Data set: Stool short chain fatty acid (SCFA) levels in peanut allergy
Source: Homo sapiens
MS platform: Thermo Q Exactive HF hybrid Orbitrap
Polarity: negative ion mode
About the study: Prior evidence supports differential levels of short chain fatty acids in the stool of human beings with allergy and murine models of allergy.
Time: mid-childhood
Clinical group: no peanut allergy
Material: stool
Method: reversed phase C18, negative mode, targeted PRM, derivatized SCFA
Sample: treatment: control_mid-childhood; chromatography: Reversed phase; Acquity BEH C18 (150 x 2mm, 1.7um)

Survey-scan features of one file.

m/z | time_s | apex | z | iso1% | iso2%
211.9143 | 276 | 5.3e3 | - | - | -
429.8604 | 276 | 1.3e4 | - | - | -
306.8595 | 276 | 6.8e3 | - | - | -
216.8689 | 276 | 5.1e3 | - | - | -
254.9268 | 276 | 5.0e3 | - | - | -
185.0064 | 276 | 1.2e4 | - | - | -
278.9715 | 276 | 8.9e3 | - | - | -
178.9937 | 276 | 8.7e3 | - | - | -
391.8887 | 276 | 6.9e3 | - | - | -
242.8875 | 276 | 6.2e3 | - | - | -
316.8968 | 276 | 7.3e3 | - | - | -
267.9092 | 276 | 6.4e3 | - | - | -
315.9504 | 276 | 5.7e3 | - | - | -
483.8549 | 276 | 5.6e3 | - | - | -
392.7816 | 276 | 4.8e3 | - | - | -
293.8853 | 277 | 2.9e4 | - | - | -
226.9006 | 277 | 9.2e3 | - | - | -
290.9716 | 277 | 8.3e3 | - | - | -
215.9265 | 277 | 7.4e3 | - | - | -
281.8553 | 277 | 6.4e3 | - | - | -
384.8755 | 277 | 6.3e3 | - | - | -
199.8990 | 277 | 1.9e4 | - | - | -
168.9055 | 277 | 1.1e4 | - | - | -
287.9192 | 277 | 7.1e3 | - | - | -
271.9249 | 277 | 5.6e3 | - | - | -
292.8707 | 277 | 5.3e3 | - | - | -
190.8812 | 277 | 5.2e3 | - | - | -
322.0798 | 277 | 5.1e3 | - | - | -
184.8893 | 277 | 8.6e3 | - | - | -
162.9819 | 277 | 5.9e3 | - | - | -
310.1163 | 277 | 1.0e4 | - | - | -
289.8907 | 277 | 7.7e3 | - | - | -
228.9030 | 277 | 7.5e3 | - | - | -
246.8865 | 277 | 6.5e3 | - | - | -
242.8762 | 277 | 6.3e3 | - | - | -
168.9197 | 277 | 6.1e3 | - | - | -
195.9067 | 277 | 6.1e3 | - | - | -
356.9415 | 277 | 5.3e3 | - | - | -
180.8125 | 278 | 9.3e3 | - | - | -
177.9518 | 278 | 5.8e3 | - | - | -
192.9707 | 278 | 5.4e3 | - | - | -
255.9222 | 278 | 5.6e3 | - | - | -
226.8978 | 278 | 5.4e3 | - | - | -
220.9129 | 278 | 5.2e3 | - | - | -
201.8949 | 278 | 4.7e3 | - | - | -
219.9312 | 278 | 1.8e4 | - | - | -
181.9264 | 278 | 8.3e3 | - | - | -
438.8747 | 278 | 7.0e3 | - | - | -
310.8582 | 278 | 6.4e3 | - | - | -
379.8401 | 278 | 5.4e3 | - | - | -
209.9291 | 278 | 5.2e3 | - | - | -
208.0726 | 278 | 4.9e3 | - | - | -
235.9901 | 279 | 2.1e4 | - | - | -
199.8992 | 279 | 2.0e4 | - | - | -
228.9637 | 279 | 7.3e3 | - | - | -
222.9195 | 279 | 5.8e3 | - | - | -
435.8947 | 279 | 5.8e3 | - | - | -
162.8384 | 279 | 2.1e4 | - | - | -
157.8623 | 279 | 7.8e3 | - | - | -
460.8578 | 279 | 6.4e3 | - | - | -
189.0165 | 279 | 5.5e3 | - | - | -
274.9607 | 279 | 7.4e3 | - | - | -
199.8992 | 280 | 1.6e4 | - | - | -
207.9836 | 280 | 1.0e4 | - | - | -
168.9055 | 280 | 7.8e3 | - | - | -
411.8555 | 280 | 7.0e3 | - | - | -
252.8835 | 280 | 6.1e3 | - | - | -
337.8947 | 280 | 4.8e3 | - | - | -
174.9960 | 280 | 2.3e4 | - | - | -
166.0138 | 280 | 9.8e3 | - | - | -
423.8437 | 280 | 8.6e3 | - | - | -
261.8513 | 280 | 8.1e3 | - | - | -
430.8627 | 280 | 7.4e3 | - | - | -
199.9210 | 280 | 7.0e3 | - | - | -
243.0102 | 280 | 6.6e3 | - | - | -
169.0113 | 280 | 6.6e3 | - | - | -
360.9750 | 280 | 6.5e3 | - | - | -
363.8764 | 280 | 6.3e3 | - | - | -
227.9668 | 280 | 6.2e3 | - | - | -
192.9233 | 280 | 6.2e3 | - | - | -
303.9325 | 280 | 5.9e3 | - | - | -
486.8341 | 280 | 5.6e3 | - | - | -
195.9243 | 280 | 4.8e3 | - | - | -
255.9186 | 280 | 6.5e3 | - | - | -
200.9403 | 280 | 5.1e3 | - | - | -
276.9221 | 280 | 8.3e3 | - | - | -
180.8130 | 280 | 7.3e3 | - | - | -
483.8550 | 280 | 6.0e3 | - | - | -
256.9373 | 280 | 5.8e3 | - | - | -
199.0973 | 280 | 5.4e3 | - | - | -
264.8727 | 280 | 5.3e3 | - | - | -
158.8923 | 280 | 5.2e3 | - | - | -
323.9009 | 281 | 1.3e4 | - | - | -
332.9228 | 281 | 1.1e4 | - | - | -
192.9707 | 281 | 7.2e3 | - | - | -
160.8414 | 281 | 2.1e4 | - | - | -
209.0665 | 281 | 6.0e3 | - | - | -
481.8775 | 281 | 5.9e3 | - | - | -
218.9999 | 281 | 5.8e3 | - | - | -
287.9191 | 281 | 5.6e3 | - | - | -
182.9881 | 281 | 5.4e3 | - | - | -
190.9042 | 281 | 5.3e3 | - | - | -
220.9129 | 281 | 5.8e3 | - | - | -
237.9562 | 281 | 5.4e3 | - | - | -
155.0342 | 281 | 5.3e3 | - | - | -
261.9201 | 281 | 7.8e3 | - | - | -
281.8553 | 281 | 6.3e3 | - | - | -
385.8343 | 281 | 6.2e3 | - | - | -
250.8844 | 282 | 7.0e3 | - | - | -
209.9292 | 282 | 6.6e3 | - | - | -
161.8934 | 282 | 6.0e3 | - | - | -
266.9102 | 282 | 5.5e3 | - | - | -
300.9324 | 282 | 5.3e3 | - | - | -
302.8996 | 282 | 2.5e4 | - | - | -
174.9334 | 282 | 7.3e3 | - | - | -
166.0130 | 282 | 6.8e3 | - | - | -
236.9124 | 282 | 5.8e3 | - | - | -
376.0559 | 282 | 4.8e3 | - | - | -
254.0786 | 282 | 2.2e4 | - | - | -
168.9197 | 282 | 5.9e3 | - | - | -
210.9295 | 282 | 6.2e3 | - | - | -
351.9173 | 282 | 6.1e3 | - | - | -
288.9016 | 282 | 5.2e3 | - | - | -
174.9141 | 283 | 2.4e4 | - | - | -
318.9526 | 283 | 6.3e3 | - | - | -
453.8218 | 283 | 5.4e3 | - | - | -
411.8821 | 283 | 5.3e3 | - | - | -
357.8580 | 283 | 5.1e3 | - | - | -
194.9665 | 283 | 4.7e3 | - | - | -
295.9058 | 283 | 1.1e4 | - | - | -
210.8838 | 283 | 6.2e3 | - | - | -
226.8978 | 283 | 5.0e3 | - | - | -
289.8907 | 283 | 8.6e3 | - | - | -
294.9153 | 283 | 7.3e3 | - | - | -
323.9387 | 283 | 7.0e3 | - | - | -
278.9715 | 283 | 6.7e3 | - | - | -
306.8594 | 283 | 6.4e3 | - | - | -
354.8968 | 284 | 8.2e3 | - | - | -
187.9341 | 284 | 8.1e3 | - | - | -
401.8832 | 284 | 7.6e3 | - | - | -
278.8537 | 284 | 6.6e3 | - | - | -
164.9987 | 284 | 6.6e3 | - | - | -
400.9100 | 284 | 6.2e3 | - | - | -
215.9265 | 284 | 6.2e3 | - | - | -
164.8949 | 284 | 6.1e3 | - | - | -
170.8327 | 284 | 5.1e3 | - | - | -
179.9807 | 284 | 5.0e3 | - | - | -
168.9056 | 284 | 1.1e4 | - | - | -
353.8574 | 284 | 8.4e3 | - | - | -
276.9225 | 284 | 8.3e3 | - | - | -
324.9087 | 284 | 7.0e3 | - | - | -
237.9077 | 284 | 6.9e3 | - | - | -
199.8993 | 284 | 2.1e4 | - | - | -
195.9068 | 284 | 9.0e3 | - | - | -
155.8734 | 284 | 8.6e3 | - | - | -
201.8949 | 284 | 5.7e3 | - | - | -
223.9181 | 284 | 5.7e3 | - | - | -
250.9160 | 284 | 4.8e3 | - | - | -
276.9225 | 285 | 9.5e3 | - | - | -
159.8861 | 285 | 8.8e3 | - | - | -
210.9369 | 285 | 7.4e3 | - | - | -
264.8727 | 285 | 5.3e3 | - | - | -
174.9156 | 285 | 1.7e4 | - | - | -
235.8636 | 285 | 1.5e4 | - | - | -
180.9306 | 285 | 7.8e3 | - | - | -
287.9191 | 285 | 5.8e3 | - | - | -
236.9123 | 285 | 5.8e3 | - | - | -
174.9964 | 286 | 2.3e4 | - | - | -
235.9902 | 286 | 2.0e4 | - | - | -
295.0875 | 286 | 1.2e4 | - | - | -
366.9312 | 286 | 6.9e3 | - | - | -
243.0106 | 286 | 6.8e3 | - | - | -
300.9325 | 286 | 5.6e3 | - | - | -
166.0136 | 286 | 7.4e3 | - | - | -
360.9750 | 286 | 5.9e3 | - | - | -
222.8858 | 286 | 5.2e3 | - | - | -
228.9941 | 286 | 4.7e3 | - | - | -
199.9210 | 286 | 4.9e3 | - | - | -
181.0154 | 286 | 1.2e4 | - | - | -
489.8719 | 286 | 8.7e3 | - | - | -
383.8521 | 286 | 7.1e3 | - | - | -
240.9030 | 286 | 6.2e3 | - | - | -
190.9749 | 286 | 5.0e3 | - | - | -
194.9883 | 287 | 1.2e4 | - | - | -
255.9221 | 287 | 6.4e3 | - | - | -
197.8895 | 287 | 6.4e3 | - | - | -
310.8583 | 287 | 6.1e3 | - | - | -
162.9818 | 287 | 5.9e3 | - | - | -
179.9807 | 287 | 5.8e3 | - | - | -
182.9881 | 287 | 5.0e3 | - | - | -
301.8784 | 287 | 6.3e3 | - | - | -
288.9015 | 287 | 5.1e3 | - | - | -
232.9982 | 287 | 1.0e4 | - | - | -
345.8648 | 287 | 8.0e3 | - | - | -
175.9412 | 287 | 5.8e3 | - | - | -
288.9151 | 287 | 5.0e3 | - | - | -
438.8746 | 287 | 6.4e3 | - | - | -
387.8764 | 288 | 5.7e3 | - | - | -
183.0270 | 288 | 5.3e3 | - | - | -
318.8755 | 288 | 7.1e3 | - | - | -
